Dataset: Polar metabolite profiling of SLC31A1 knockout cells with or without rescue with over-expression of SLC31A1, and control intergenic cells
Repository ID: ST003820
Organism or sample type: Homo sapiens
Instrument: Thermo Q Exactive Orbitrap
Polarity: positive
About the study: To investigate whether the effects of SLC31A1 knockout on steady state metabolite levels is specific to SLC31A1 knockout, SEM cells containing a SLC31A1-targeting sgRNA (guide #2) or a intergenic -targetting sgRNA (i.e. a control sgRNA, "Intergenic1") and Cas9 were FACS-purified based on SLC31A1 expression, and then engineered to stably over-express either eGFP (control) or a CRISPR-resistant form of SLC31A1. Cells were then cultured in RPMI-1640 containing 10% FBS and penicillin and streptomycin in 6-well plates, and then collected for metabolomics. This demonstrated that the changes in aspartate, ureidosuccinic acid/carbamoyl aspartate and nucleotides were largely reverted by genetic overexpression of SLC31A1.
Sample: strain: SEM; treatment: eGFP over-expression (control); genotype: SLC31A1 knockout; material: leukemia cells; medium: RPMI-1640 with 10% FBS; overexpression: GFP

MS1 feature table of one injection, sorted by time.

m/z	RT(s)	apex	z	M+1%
82.014	476	1.7e5	-	-
89.035	477	1.6e6	-	-
230.027	477	6.3e5	-	-
239.077	477	3.2e5	-	-
291.119	477	3.2e5	-	-
417.209	477	3.0e5	-	-
156.991	477	2.7e5	-	-
222.087	477	2.3e5	-	-
251.988	477	1.8e5	-	-
134.081	479	7.2e5	-	-
277.089	480	1.3e6	-	-
124.039	480	1.7e5	-	-
156.029	482	8.6e5	-	-
255.098	482	4.3e5	-	-
214.083	482	3.9e5	-	-
165.066	482	3.4e5	-	-
183.076	484	1.6e6	1	9
129.139	484	7.4e5	-	-
135.076	484	6.9e5	-	-
274.187	484	3.5e5	-	-
145.985	484	3.3e5	-	-
128.107	484	3.3e5	-	-
105.066	484	2.5e5	-	-
195.038	484	2.3e5	-	-
205.082	485	1.3e6	-	-
229.082	485	1.2e6	1	12
810.134	485	1.1e6	1	34
156.102	485	9.4e5	-	-
188.103	485	9.0e5	-	-
164.067	485	8.2e5	-	-
168.138	485	6.1e5	-	-
316.114	485	5.4e5	-	-
187.144	485	3.9e5	-	-
380.149	485	3.8e5	-	-
218.114	485	3.0e5	-	-
285.108	485	2.6e5	-	-
139.018	485	1.7e5	-	-
159.076	487	2.5e6	-	-
143.081	487	2.0e6	-	-
154.097	487	2.0e6	-	-
